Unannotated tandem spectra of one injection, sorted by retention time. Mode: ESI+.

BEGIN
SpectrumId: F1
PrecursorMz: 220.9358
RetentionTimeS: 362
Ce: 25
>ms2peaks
90.9777, int 100
END

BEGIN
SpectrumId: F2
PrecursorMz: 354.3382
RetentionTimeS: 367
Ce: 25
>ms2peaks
90.9774, int 10
205.9576, int 8
309.2805, int 49
325.8752, int 9
354.3361, int 100
END

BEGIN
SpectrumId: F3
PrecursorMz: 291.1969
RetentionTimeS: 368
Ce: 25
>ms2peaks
90.9774, int 19
109.1011, int 8
159.0285, int 100
164.9211, int 20
193.1237, int 8
222.9401, int 14
245.1905, int 18
263.2019, int 9
273.1867, int 27
291.1949, int 71
END

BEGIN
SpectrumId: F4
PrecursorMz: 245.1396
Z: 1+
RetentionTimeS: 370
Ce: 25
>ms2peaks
83.0865, int 18
93.0706, int 14
97.1022, int 40
125.0970, int 71
161.1332, int 13
171.1022, int 14
189.1132, int 84
227.1286, int 18
227.9377, int 13
245.1388, int 100
END

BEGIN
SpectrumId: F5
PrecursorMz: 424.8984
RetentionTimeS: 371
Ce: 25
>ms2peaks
89.0603, int 7
90.9775, int 49
110.9334, int 6
133.0864, int 16
220.9131, int 10
220.9354, int 100
230.0188, int 8
239.1492, int 14
288.9240, int 60
291.7903, int 6
END

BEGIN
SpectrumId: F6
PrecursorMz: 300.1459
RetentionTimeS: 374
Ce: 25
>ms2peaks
82.0530, int 2
89.0605, int 3
106.0657, int 2
110.9321, int 2
133.0863, int 2
234.9636, int 2
265.1798, int 4
283.1917, int 3
283.2255, int 2
300.1458, int 100
END

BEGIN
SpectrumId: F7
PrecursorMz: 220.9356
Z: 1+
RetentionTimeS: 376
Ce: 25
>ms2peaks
90.9775, int 100
203.1083, int 3
END

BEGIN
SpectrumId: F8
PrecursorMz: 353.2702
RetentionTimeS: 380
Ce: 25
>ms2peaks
81.0703, int 33
90.9774, int 29
95.0862, int 47
109.1022, int 27
135.1168, int 27
164.9213, int 33
261.2213, int 29
279.2325, int 32
306.9103, int 30
353.2740, int 100
END

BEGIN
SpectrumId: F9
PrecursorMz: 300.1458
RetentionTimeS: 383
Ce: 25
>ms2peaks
89.0604, int 3
133.0866, int 2
169.9871, int 2
216.9511, int 2
234.1574, int 2
234.9610, int 3
247.1722, int 2
265.2145, int 2
300.1457, int 100
END

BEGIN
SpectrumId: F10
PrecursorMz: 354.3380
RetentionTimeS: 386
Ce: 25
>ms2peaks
90.0923, int 11
172.9128, int 8
235.2481, int 7
258.8942, int 11
292.9069, int 7
309.2793, int 46
325.8778, int 11
354.3365, int 100
END

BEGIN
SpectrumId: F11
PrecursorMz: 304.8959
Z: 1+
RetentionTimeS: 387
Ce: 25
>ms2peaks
90.9776, int 100
106.9516, int 6
110.9374, int 6
136.1152, int 5
164.9216, int 5
231.1135, int 5
236.9090, int 11
262.1905, int 5
292.9718, int 6
END

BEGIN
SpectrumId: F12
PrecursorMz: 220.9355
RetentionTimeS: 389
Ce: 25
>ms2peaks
90.9775, int 100
175.1124, int 3
END

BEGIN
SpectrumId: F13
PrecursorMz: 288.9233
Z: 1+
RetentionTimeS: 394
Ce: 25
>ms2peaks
90.9776, int 100
220.9355, int 55
END

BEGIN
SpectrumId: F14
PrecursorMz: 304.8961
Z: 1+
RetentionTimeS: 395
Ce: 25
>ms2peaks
77.8875, int 4
83.1160, int 5
90.9776, int 100
106.9514, int 8
164.9219, int 7
236.9079, int 14
259.1656, int 5
287.1666, int 5
END

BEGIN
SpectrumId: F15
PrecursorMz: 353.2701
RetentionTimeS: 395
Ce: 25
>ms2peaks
80.9489, int 30
81.0707, int 47
90.9775, int 33
95.0862, int 52
109.1022, int 37
121.1019, int 41
217.0827, int 36
228.8021, int 32
279.2325, int 50
353.2748, int 100
END

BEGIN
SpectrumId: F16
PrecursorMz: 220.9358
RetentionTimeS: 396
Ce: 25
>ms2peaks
90.9776, int 100
175.1128, int 4
END

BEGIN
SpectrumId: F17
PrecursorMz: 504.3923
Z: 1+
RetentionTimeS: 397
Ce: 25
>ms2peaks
131.1396, int 27
213.1127, int 66
231.1225, int 59
313.2734, int 100
341.2701, int 24
461.2651, int 32
469.3531, int 89
END

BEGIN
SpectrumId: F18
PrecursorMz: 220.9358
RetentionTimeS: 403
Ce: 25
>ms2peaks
90.9776, int 100
END

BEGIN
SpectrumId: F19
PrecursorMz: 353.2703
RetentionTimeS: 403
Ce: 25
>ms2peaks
81.0710, int 50
90.9777, int 38
95.0865, int 76
109.1025, int 49
135.1174, int 35
217.0821, int 61
230.0199, int 43
261.2212, int 38
279.2324, int 61
353.2685, int 100
END

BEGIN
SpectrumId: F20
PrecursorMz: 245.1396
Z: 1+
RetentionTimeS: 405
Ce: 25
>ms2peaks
83.0863, int 16
97.1022, int 40
125.0967, int 70
133.1028, int 12
143.0717, int 11
171.1029, int 16
189.1130, int 94
203.1293, int 13
227.1285, int 17
245.1378, int 100
END

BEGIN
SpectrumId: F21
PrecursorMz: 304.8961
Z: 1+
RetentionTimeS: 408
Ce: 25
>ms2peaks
80.9487, int 4
90.9776, int 100
106.9517, int 6
132.0623, int 4
236.9084, int 12
END

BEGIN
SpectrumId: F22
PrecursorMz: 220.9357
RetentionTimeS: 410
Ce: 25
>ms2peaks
90.9776, int 100
END

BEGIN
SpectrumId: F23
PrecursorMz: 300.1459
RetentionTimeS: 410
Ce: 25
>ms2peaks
83.0863, int 2
133.0863, int 3
160.2040, int 2
228.9993, int 4
234.9638, int 2
265.1807, int 3
265.2159, int 3
283.1924, int 2
300.1456, int 100
END

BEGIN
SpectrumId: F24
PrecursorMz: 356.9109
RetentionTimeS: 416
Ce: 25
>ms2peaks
90.9775, int 63
110.9288, int 8
220.9130, int 11
220.9355, int 100
231.2208, int 6
288.9226, int 31
311.2959, int 24
END

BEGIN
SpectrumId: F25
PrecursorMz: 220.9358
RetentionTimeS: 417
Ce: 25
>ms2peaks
90.9776, int 100
175.1122, int 3
END

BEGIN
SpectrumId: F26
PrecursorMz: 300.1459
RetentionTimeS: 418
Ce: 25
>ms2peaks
81.0704, int 2
83.9209, int 2
89.0606, int 3
169.9862, int 2
190.0770, int 2
226.7483, int 6
265.1811, int 2
265.2155, int 3
283.1769, int 3
300.1458, int 100
END

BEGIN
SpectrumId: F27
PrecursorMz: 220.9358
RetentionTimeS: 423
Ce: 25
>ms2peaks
90.9776, int 100
END

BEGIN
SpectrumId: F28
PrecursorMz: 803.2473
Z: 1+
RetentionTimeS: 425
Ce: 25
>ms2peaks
86.9722, int 4
95.0891, int 4
110.9312, int 4
125.0013, int 4
169.0896, int 4
184.0743, int 100
186.0524, int 4
230.0132, int 4
270.8571, int 4
352.7291, int 4
END

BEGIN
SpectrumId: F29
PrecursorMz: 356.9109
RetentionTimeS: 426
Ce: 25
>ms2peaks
90.9774, int 58
109.1014, int 5
110.9336, int 5
135.1170, int 5
174.0240, int 5
220.9132, int 8
220.9355, int 100
247.2408, int 5
288.9231, int 41
311.2957, int 18
END

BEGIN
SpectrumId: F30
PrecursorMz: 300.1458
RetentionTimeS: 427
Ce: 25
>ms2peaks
89.0603, int 4
95.0858, int 2
133.0862, int 3
135.0604, int 2
169.9870, int 2
227.9199, int 3
227.9433, int 2
234.9615, int 2
265.2173, int 3
300.1456, int 100
END

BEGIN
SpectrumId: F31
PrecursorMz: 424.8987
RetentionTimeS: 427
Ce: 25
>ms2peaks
89.0604, int 10
90.9775, int 56
96.8990, int 5
133.0861, int 10
138.9908, int 6
144.8828, int 5
220.9354, int 100
239.1493, int 11
288.9225, int 51
END

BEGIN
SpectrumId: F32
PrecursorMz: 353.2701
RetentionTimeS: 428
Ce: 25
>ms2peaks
80.9483, int 49
90.9778, int 55
95.0865, int 47
107.0863, int 37
109.1020, int 53
121.1023, int 50
135.1180, int 39
261.2223, int 37
279.2324, int 36
353.2675, int 100
END

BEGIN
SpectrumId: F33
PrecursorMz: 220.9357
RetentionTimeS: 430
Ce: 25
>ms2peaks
90.9776, int 100
END

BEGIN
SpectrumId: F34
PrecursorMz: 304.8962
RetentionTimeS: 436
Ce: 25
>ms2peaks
90.9776, int 100
106.9513, int 5
236.9077, int 6
287.1666, int 5
END

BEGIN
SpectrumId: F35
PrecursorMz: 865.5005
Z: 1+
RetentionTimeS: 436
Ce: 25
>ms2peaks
147.1805, int 1
303.9767, int 1
450.1116, int 1
463.2225, int 5
481.2318, int 6
509.2061, int 7
527.2180, int 5
865.5002, int 100
END

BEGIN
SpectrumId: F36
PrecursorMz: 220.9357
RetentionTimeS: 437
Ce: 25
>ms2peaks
90.9776, int 100
END

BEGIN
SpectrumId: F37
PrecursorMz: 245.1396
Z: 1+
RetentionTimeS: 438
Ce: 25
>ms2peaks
83.0865, int 15
97.1022, int 42
107.0863, int 23
125.0968, int 74
139.0763, int 20
171.1023, int 14
189.1131, int 100
203.1286, int 15
227.1287, int 26
245.1376, int 95
END

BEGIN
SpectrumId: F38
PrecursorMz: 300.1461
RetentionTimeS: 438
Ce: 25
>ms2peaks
89.0608, int 2
94.8770, int 2
133.0863, int 2
171.8128, int 2
265.1803, int 3
265.2171, int 2
300.1457, int 100
END

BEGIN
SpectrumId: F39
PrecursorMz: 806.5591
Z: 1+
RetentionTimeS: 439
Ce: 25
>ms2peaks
86.0975, int 6
184.0742, int 100
222.0902, int 10
354.1319, int 5
550.3500, int 6
END

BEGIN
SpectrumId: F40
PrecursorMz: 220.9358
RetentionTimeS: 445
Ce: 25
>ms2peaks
90.9776, int 100
END

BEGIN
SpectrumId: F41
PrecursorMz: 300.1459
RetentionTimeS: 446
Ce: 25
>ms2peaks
92.9065, int 2
221.8997, int 2
230.8214, int 2
234.9605, int 2
247.1714, int 2
265.1814, int 3
265.2158, int 2
267.2784, int 2
283.1834, int 2
300.1457, int 100
END

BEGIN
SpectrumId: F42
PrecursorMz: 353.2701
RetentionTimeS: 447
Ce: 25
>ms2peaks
80.9489, int 38
81.0709, int 33
90.9776, int 54
95.0866, int 41
109.1023, int 31
121.1016, int 41
135.1176, int 30
217.0826, int 33
279.2337, int 54
353.2740, int 100
END

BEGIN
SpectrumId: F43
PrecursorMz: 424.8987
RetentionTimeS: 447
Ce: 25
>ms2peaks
89.0606, int 13
90.9777, int 48
133.0864, int 12
220.9354, int 100
239.1500, int 19
288.9231, int 60
END

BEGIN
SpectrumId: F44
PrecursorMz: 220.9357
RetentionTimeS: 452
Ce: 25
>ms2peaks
90.9776, int 100
END

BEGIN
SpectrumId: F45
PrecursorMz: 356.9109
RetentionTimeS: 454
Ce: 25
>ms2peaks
90.0924, int 7
90.9775, int 57
109.1011, int 6
220.9355, int 100
288.9225, int 38
311.2948, int 13
END

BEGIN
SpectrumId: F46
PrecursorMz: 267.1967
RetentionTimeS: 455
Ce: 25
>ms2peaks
81.0708, int 14
95.0866, int 25
107.0864, int 14
109.1018, int 19
123.0808, int 15
133.1017, int 19
231.1759, int 14
239.2014, int 17
249.1862, int 85
267.1961, int 100
END

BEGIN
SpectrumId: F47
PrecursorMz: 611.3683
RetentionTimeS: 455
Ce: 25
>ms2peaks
239.0958, int 10
285.0106, int 11
299.0628, int 10
300.0636, int 9
355.0712, int 36
356.0716, int 55
443.1788, int 15
499.2416, int 100
555.3046, int 37
611.3674, int 10
END

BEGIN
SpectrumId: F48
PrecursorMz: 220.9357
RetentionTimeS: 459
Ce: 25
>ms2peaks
90.9776, int 100
END

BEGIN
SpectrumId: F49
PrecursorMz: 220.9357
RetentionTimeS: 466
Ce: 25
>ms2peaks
90.9776, int 100
203.1074, int 4
END

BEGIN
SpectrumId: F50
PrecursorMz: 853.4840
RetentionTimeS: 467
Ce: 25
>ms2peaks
437.2055, int 8
438.2090, int 4
509.2077, int 7
510.2068, int 9
551.5065, int 19
579.5379, int 31
664.5034, int 3
765.4486, int 20
766.4512, int 100
853.4828, int 27
END

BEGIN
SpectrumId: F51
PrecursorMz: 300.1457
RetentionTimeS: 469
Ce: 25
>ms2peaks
81.0707, int 2
89.0610, int 2
95.0865, int 3
100.0331, int 2
107.0928, int 2
133.0866, int 2
247.1364, int 2
247.1667, int 2
300.1454, int 100
END

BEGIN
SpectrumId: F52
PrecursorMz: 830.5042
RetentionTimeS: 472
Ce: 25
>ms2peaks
86.0974, int 5
184.0741, int 100
END

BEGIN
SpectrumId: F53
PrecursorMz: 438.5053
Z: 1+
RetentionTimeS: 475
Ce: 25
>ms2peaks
89.0605, int 2
133.0866, int 2
220.9379, int 1
239.1495, int 3
438.5052, int 100
END

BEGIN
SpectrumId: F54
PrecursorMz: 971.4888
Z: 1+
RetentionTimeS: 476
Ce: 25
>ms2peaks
286.9914, int 64
308.9736, int 7
903.5006, int 100
END

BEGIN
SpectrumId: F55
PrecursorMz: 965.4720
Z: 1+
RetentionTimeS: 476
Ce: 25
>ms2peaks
302.9571, int 22
320.9671, int 89
338.9781, int 13
348.9619, int 44
366.9742, int 15
559.1988, int 48
607.1976, int 100
633.2324, int 33
757.4143, int 74
919.4647, int 66
END

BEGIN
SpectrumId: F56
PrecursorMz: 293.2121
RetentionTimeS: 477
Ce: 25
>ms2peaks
81.0711, int 13
90.9778, int 18
95.0867, int 17
109.1023, int 14
135.0816, int 12
159.1180, int 12
247.2065, int 15
257.1913, int 14
275.2030, int 72
293.2108, int 100
END

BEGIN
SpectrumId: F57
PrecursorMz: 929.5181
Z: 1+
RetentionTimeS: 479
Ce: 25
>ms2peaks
286.9914, int 100
305.0024, int 5
929.5170, int 82
END

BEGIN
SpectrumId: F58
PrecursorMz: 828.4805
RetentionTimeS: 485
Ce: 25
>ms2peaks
142.9492, int 3
146.9828, int 4
184.0742, int 5
437.2074, int 8
485.2075, int 13
645.4860, int 8
741.4478, int 100
769.4788, int 4
828.4740, int 19
END

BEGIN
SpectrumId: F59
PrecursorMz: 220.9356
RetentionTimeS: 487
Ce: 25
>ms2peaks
90.9776, int 100
175.0757, int 4
203.1070, int 4
203.1436, int 4
END

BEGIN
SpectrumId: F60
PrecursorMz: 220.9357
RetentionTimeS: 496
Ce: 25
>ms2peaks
90.9776, int 100
161.1337, int 3
END

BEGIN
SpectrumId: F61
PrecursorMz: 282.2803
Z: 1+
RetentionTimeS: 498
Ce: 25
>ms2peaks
83.0863, int 10
90.9777, int 11
95.0863, int 13
97.1020, int 9
111.1176, int 9
135.1176, int 10
214.0078, int 13
247.2427, int 15
265.2538, int 14
282.2798, int 100
END

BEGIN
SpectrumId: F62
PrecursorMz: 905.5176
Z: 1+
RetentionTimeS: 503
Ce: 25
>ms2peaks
268.9815, int 3
286.9915, int 100
305.0017, int 5
487.2190, int 4
905.5168, int 84
END

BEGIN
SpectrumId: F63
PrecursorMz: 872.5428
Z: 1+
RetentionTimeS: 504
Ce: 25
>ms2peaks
86.0974, int 10
146.9825, int 37
465.2388, int 3
502.3331, int 6
599.5051, int 14
621.4885, int 76
745.4805, int 48
804.5546, int 100
END

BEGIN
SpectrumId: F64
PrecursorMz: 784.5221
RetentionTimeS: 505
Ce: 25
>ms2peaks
86.0974, int 5
184.0742, int 100
185.0775, int 24
186.0786, int 8
599.5068, int 3
END

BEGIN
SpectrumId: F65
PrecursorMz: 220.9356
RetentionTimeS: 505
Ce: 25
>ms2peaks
90.9776, int 100
203.1071, int 4
END

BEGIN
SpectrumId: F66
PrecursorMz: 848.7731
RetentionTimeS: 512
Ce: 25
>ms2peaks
184.0733, int 76
248.2792, int 36
341.1793, int 42
395.1355, int 40
549.4854, int 56
575.5052, int 100
672.9884, int 38
744.8323, int 40
761.4288, int 45
END

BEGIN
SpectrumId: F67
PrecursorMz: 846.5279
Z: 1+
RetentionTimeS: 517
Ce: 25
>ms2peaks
86.0973, int 13
146.9824, int 26
500.3128, int 3
573.4882, int 10
595.4722, int 75
595.5809, int 3
719.4660, int 54
778.5391, int 100
END

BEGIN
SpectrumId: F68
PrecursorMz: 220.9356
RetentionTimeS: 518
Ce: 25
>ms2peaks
90.9776, int 100
161.1344, int 3
203.1079, int 3
END

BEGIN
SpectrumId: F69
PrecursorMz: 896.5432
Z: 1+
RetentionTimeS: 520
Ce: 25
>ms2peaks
86.0974, int 14
146.9824, int 21
623.5062, int 11
645.4880, int 100
769.4813, int 60
828.5545, int 82
END

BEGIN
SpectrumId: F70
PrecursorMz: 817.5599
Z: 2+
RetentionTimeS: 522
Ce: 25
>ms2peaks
86.0973, int 22
146.9824, int 13
184.0742, int 100
478.3312, int 21
550.3315, int 52
623.5084, int 10
645.4875, int 43
769.4784, int 27
806.5713, int 19
828.5527, int 42
END

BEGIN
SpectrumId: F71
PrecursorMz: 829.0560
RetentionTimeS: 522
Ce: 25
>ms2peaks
86.0974, int 15
146.9824, int 30
513.2399, int 3
623.5063, int 11
645.4875, int 100
769.4810, int 40
END

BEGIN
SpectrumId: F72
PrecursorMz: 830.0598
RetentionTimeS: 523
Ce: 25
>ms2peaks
86.0974, int 16
146.9824, int 31
624.5098, int 11
645.4883, int 16
646.4910, int 100
769.4815, int 5
770.4842, int 49
END

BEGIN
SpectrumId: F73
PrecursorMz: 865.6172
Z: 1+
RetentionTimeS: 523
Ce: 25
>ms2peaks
86.0975, int 3
184.0742, int 100
806.5750, int 17
807.5739, int 3
END

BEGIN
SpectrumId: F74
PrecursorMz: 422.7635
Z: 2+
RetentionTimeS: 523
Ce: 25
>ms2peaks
86.0974, int 9
301.5508, int 4
367.1960, int 100
419.2556, int 6
478.3311, int 77
550.3297, int 5
END

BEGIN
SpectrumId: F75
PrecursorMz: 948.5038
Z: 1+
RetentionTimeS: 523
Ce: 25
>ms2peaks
86.0973, int 18
146.9820, int 17
325.0014, int 22
326.0037, int 9
478.3319, int 8
550.3317, int 7
623.5123, int 16
645.4880, int 100
769.4804, int 69
828.5550, int 95
END

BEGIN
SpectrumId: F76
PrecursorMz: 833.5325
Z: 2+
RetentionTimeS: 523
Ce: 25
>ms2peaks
86.0974, int 7
184.0742, int 100
185.0776, int 10
478.3316, int 9
550.3316, int 19
860.4907, int 3
END

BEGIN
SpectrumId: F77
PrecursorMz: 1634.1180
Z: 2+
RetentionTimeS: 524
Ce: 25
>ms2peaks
86.0974, int 12
92.0584, int 3
146.9825, int 8
198.0899, int 5
623.5063, int 5
645.4880, int 61
769.4811, int 55
820.5889, int 3
828.5544, int 100
1634.1177, int 9
END

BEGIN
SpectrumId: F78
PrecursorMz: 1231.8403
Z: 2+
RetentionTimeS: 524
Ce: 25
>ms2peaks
86.0974, int 14
146.9825, int 15
623.5062, int 9
645.4879, int 88
646.4915, int 16
769.4810, int 65
770.4843, int 13
828.5544, int 100
829.5575, int 21
1634.1213, int 3
END

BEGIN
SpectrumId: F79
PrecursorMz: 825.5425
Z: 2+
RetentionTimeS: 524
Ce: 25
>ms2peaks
86.0974, int 26
478.3315, int 100
550.3328, int 99
551.5041, int 28
623.5078, int 31
697.4255, int 33
825.5460, int 80
844.5187, int 30
1100.7606, int 25
1172.7627, int 25
END

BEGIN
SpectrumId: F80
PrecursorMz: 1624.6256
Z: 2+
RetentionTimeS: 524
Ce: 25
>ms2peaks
86.0974, int 45
184.0742, int 85
198.0899, int 62
478.3313, int 51
550.3314, int 100
551.3349, int 28
828.5503, int 47
829.5541, int 26
1220.8389, int 39
1221.3402, int 29
END

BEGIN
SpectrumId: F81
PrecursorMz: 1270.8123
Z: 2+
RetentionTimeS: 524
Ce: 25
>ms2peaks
86.0974, int 33
146.9824, int 22
478.3311, int 24
550.3321, int 42
645.4885, int 100
646.4924, int 26
769.4815, int 69
770.4861, int 20
828.5551, int 93
829.5588, int 29
END

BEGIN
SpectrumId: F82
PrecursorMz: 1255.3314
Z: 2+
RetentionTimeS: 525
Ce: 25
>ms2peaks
86.0973, int 28
478.3313, int 26
550.3309, int 45
645.4883, int 87
646.4918, int 34
769.4812, int 62
770.4846, int 26
828.5531, int 100
829.5549, int 48
874.5465, int 21
END

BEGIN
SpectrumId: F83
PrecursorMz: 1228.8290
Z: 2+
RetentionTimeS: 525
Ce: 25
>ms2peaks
86.0974, int 24
478.3312, int 49
550.3322, int 50
623.5059, int 15
697.4261, int 11
825.5453, int 50
826.0469, int 26
844.5202, int 14
1100.7501, int 14
1228.8209, int 100
END

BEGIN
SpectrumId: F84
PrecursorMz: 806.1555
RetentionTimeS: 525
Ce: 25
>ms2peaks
86.0975, int 5
184.0741, int 100
243.7889, int 3
301.5441, int 11
END

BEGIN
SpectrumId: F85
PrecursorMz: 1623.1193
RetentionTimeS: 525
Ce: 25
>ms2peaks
86.0974, int 68
146.9825, int 29
184.0739, int 67
198.0899, int 47
478.3315, int 47
550.3314, int 84
645.4882, int 94
646.4907, int 33
769.4801, int 60
828.5536, int 100
END

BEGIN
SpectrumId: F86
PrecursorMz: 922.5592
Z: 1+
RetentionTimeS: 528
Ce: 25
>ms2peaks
86.0974, int 13
146.9826, int 19
550.3312, int 4
649.5221, int 10
671.5047, int 100
795.4971, int 59
854.5707, int 85
END

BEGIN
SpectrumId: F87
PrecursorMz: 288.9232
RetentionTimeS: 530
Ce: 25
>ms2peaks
90.9776, int 100
220.9354, int 51
227.1580, int 5
END

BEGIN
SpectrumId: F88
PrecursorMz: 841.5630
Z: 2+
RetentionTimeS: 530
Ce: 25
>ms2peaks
86.0974, int 33
146.9824, int 40
645.4882, int 100
671.5037, int 96
672.5056, int 28
769.4832, int 52
795.5035, int 70
828.5547, int 74
829.5571, int 28
854.5701, int 65
END

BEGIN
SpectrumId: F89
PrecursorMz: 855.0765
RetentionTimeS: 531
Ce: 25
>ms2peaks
86.0973, int 16
146.9823, int 27
649.5220, int 10
671.5031, int 100
795.4960, int 43
END

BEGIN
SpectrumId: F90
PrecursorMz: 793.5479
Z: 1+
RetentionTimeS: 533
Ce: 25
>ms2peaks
86.0974, int 15
146.9823, int 9
184.0744, int 23
185.0770, int 3
542.4932, int 86
624.5095, int 5
666.4865, int 100
725.5605, int 86
793.5544, int 3
END

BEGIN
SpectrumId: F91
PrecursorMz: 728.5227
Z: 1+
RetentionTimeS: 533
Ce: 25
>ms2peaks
86.0974, int 30
146.9825, int 100
441.2349, int 3
523.4735, int 32
543.4938, int 13
544.4992, int 19
545.4411, int 49
668.4911, int 16
669.4686, int 66
728.5201, int 75
END

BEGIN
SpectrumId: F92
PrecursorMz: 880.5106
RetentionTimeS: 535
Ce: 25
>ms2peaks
465.2376, int 9
509.2064, int 11
793.4784, int 100
880.5108, int 20
END

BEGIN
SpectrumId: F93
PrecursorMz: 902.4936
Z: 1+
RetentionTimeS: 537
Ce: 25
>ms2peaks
465.2374, int 26
505.2316, int 5
509.2074, int 9
531.1906, int 7
601.5239, int 4
602.5267, int 10
603.5390, int 6
618.2220, int 7
815.4612, int 100
902.4931, int 95
END

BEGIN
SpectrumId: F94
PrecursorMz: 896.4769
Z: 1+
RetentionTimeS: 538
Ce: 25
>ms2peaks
86.0972, int 6
146.9821, int 7
543.1796, int 13
568.2348, int 43
612.2035, int 100
645.4888, int 31
769.4818, int 19
809.4474, int 77
828.5586, int 25
896.4819, int 28
END

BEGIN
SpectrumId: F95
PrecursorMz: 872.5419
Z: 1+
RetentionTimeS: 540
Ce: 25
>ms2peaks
86.0974, int 14
146.9824, int 22
313.2753, int 5
489.2393, int 3
526.3313, int 6
599.5040, int 8
621.4883, int 97
745.4811, int 56
804.5544, int 100
END

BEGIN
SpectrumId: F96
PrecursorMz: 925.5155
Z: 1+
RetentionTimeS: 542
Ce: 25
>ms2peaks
298.9931, int 35
316.9931, int 6
341.3063, int 22
343.1956, int 34
399.2218, int 7
477.2314, int 8
479.1882, int 9
659.2557, int 4
781.4708, int 5
925.5167, int 100
END

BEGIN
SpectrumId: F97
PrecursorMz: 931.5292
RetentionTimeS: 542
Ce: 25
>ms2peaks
95.0867, int 5
203.1814, int 5
286.9915, int 100
341.3068, int 29
342.3095, int 11
627.5376, int 35
628.5419, int 43
653.5569, int 7
654.5583, int 7
931.5327, int 89
END

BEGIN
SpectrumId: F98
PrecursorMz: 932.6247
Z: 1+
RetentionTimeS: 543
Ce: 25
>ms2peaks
81.0709, int 4
91.0553, int 3
95.0865, int 5
119.0864, int 4
203.1803, int 6
286.9919, int 5
341.3063, int 49
627.5376, int 100
END

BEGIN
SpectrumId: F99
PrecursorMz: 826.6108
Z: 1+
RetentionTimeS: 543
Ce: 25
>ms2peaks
86.0973, int 4
184.0742, int 100
551.5070, int 3
552.5073, int 7
782.5755, int 14
END

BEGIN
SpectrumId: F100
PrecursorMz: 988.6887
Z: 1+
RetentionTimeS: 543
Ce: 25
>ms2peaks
102.1287, int 100
627.5406, int 3
END

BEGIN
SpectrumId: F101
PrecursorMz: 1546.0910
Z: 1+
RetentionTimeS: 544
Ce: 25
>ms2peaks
184.0741, int 100
782.5724, int 30
END

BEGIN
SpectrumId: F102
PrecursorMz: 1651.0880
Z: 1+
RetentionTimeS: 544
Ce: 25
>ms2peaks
623.5062, int 100
END

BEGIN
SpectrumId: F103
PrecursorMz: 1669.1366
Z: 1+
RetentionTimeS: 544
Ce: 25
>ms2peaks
86.0974, int 3
184.0742, int 100
782.5728, int 17
783.5767, int 4
END

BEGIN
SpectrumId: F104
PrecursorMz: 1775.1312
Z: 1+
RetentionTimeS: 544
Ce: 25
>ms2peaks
81.0708, int 4
91.0552, int 4
95.0864, int 5
119.0863, int 4
203.1803, int 6
269.2276, int 3
341.3062, int 47
627.5373, int 100
628.5408, int 12
END

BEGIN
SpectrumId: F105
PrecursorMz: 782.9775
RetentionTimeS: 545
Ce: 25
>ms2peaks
86.0974, int 5
184.0742, int 100
END

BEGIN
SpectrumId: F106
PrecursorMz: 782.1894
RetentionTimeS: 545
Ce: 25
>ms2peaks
86.0975, int 6
184.0742, int 100
END

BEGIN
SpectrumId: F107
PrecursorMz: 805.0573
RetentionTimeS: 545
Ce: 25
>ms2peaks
86.0974, int 17
146.9825, int 35
313.2749, int 7
489.2397, int 4
599.5066, int 9
621.4880, int 100
745.4808, int 42
END

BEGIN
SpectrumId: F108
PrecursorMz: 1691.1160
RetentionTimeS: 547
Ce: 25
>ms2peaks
86.0973, int 16
146.9823, int 27
184.0741, int 31
597.4886, int 4
599.5074, int 8
621.4886, int 97
721.4771, int 4
745.4798, int 57
781.5533, int 4
804.5540, int 100
END

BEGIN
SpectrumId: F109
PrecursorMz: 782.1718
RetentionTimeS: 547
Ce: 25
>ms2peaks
86.0975, int 5
184.0743, int 100
END

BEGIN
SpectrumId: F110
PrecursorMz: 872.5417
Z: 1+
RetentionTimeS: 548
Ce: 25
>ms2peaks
86.0975, int 14
146.9825, int 23
313.2746, int 6
526.3323, int 4
599.5038, int 11
621.4889, int 98
745.4815, int 57
804.5548, int 100
END

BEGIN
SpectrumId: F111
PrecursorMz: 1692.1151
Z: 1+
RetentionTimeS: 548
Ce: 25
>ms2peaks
86.0974, int 18
146.9824, int 28
184.0741, int 19
621.4890, int 90
622.4904, int 13
647.5062, int 12
745.4819, int 58
746.4833, int 10
804.5551, int 100
805.5588, int 16
END

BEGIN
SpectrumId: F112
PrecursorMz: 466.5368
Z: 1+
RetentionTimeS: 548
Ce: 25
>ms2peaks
116.6291, int 1
466.5365, int 100
END

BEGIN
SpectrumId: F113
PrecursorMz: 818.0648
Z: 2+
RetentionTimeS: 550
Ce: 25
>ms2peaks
86.0975, int 34
146.9825, int 52
184.0744, int 24
621.4888, int 100
647.5040, int 97
745.4807, int 55
771.4983, int 57
804.5554, int 86
805.5554, int 27
830.5699, int 77
END

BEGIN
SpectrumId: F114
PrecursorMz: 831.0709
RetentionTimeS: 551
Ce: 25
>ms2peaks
86.0974, int 15
146.9824, int 31
339.2907, int 5
489.2398, int 3
625.5220, int 9
647.5036, int 100
771.4966, int 41
END

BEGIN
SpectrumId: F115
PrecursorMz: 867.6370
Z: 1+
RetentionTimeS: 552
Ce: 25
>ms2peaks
86.0974, int 9
184.0742, int 100
359.1668, int 20
360.1703, int 16
479.3365, int 4
502.3310, int 5
723.4901, int 4
782.5610, int 8
808.5922, int 15
821.5138, int 5
END

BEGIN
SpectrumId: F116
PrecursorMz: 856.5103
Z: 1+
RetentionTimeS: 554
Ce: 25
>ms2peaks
86.0974, int 4
146.9827, int 5
465.2357, int 5
485.2078, int 12
502.3280, int 5
673.5162, int 8
769.4791, int 100
797.5103, int 4
856.5068, int 23
END

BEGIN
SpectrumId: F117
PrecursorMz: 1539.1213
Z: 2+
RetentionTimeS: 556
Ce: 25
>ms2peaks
86.0974, int 13
146.9824, int 23
575.5059, int 8
597.4877, int 44
598.4914, int 9
721.4806, int 43
722.4846, int 10
780.5540, int 100
781.5576, int 26
1539.1204, int 7
END

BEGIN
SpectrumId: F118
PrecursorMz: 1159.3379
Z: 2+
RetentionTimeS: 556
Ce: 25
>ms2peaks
86.0974, int 12
146.9824, int 27
575.5057, int 11
597.4877, int 50
598.4916, int 8
721.4808, int 45
722.4842, int 9
780.5541, int 100
781.5578, int 22
1538.1233, int 5
END

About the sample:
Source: Mus musculus
Mass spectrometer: Thermo Q Exactive Plus Orbitrap
Treatment: high-fat diet
Time: 16 weeks
Genotype: LBP overexpression knock-in (LBP KI/KI)
Method: positive mode, reversed phase C18
Material: liver
Sample: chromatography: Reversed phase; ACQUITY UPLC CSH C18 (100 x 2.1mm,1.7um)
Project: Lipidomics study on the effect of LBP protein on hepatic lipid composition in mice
